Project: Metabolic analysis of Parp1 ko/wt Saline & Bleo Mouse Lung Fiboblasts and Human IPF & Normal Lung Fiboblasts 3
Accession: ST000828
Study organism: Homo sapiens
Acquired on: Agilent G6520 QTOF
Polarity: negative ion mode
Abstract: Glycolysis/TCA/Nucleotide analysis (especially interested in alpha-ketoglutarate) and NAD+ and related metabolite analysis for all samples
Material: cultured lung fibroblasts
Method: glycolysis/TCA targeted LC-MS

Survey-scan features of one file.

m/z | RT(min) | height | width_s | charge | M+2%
868.591 | 1.89 | 1.2e3 | 7 | - | -
767.515 | 1.89 | 1.2e3 | 10 | - | -
814.530 | 1.89 | 9.2e2 | 13 | - | -
195.812 | 1.89 | 6.7e2 | 9 | - | -
530.299 | 1.90 | 1.2e3 | 34 | - | -
803.555 | 1.90 | 8.3e2 | 8 | - | -
532.295 | 1.90 | 7.1e2 | 9 | - | -
425.297 | 1.90 | 6.6e2 | 11 | - | -
566.379 | 1.92 | 1.2e3 | 30 | 1 | 37
582.370 | 1.92 | 1.2e3 | 26 | - | -
269.247 | 1.92 | 8.1e2 | 9 | - | -
116.071 | 1.92 | 5.7e2 | 7 | - | -
740.513 | 1.92 | 5.7e2 | 4 | - | -
580.357 | 1.94 | 1.3e3 | 31 | - | -
843.561 | 1.94 | 1.3e3 | 21 | - | -
829.564 | 1.94 | 1.1e3 | 15 | - | -
806.575 | 1.94 | 8.7e2 | 15 | - | -
487.288 | 1.94 | 8.5e2 | 14 | - | -
552.331 | 1.94 | 8.4e2 | 26 | - | -
393.265 | 1.94 | 7.5e2 | 24 | - | -
451.315 | 1.94 | 6.6e2 | 11 | - | -
815.532 | 1.94 | 6.3e2 | 14 | - | -
578.324 | 1.94 | 6.0e2 | 5 | - | -
415.244 | 1.95 | 1.5e3 | 6 | - | -
802.556 | 1.95 | 1.4e3 | 28 | - | -
795.545 | 1.95 | 1.3e3 | 16 | - | -
854.597 | 1.95 | 1.2e3 | 22 | 1 | -
869.607 | 1.95 | 1.1e3 | 13 | - | -
800.537 | 1.95 | 8.0e2 | 24 | 1 | -
171.101 | 1.95 | 7.9e2 | 16 | - | -
558.463 | 1.95 | 7.3e2 | 24 | - | -
759.573 | 1.95 | 7.1e2 | 24 | - | -
365.242 | 1.95 | 6.2e2 | 12 | - | -
544.443 | 1.95 | 6.0e2 | 9 | - | -
528.293 | 1.95 | 5.7e2 | 14 | - | -
814.546 | 1.97 | 1.1e3 | 25 | - | -
824.574 | 1.97 | 1.1e3 | 26 | 1 | -
540.351 | 1.97 | 8.9e2 | 15 | - | -
839.565 | 1.97 | 8.0e2 | 24 | - | -
870.596 | 1.97 | 7.6e2 | 26 | - | -
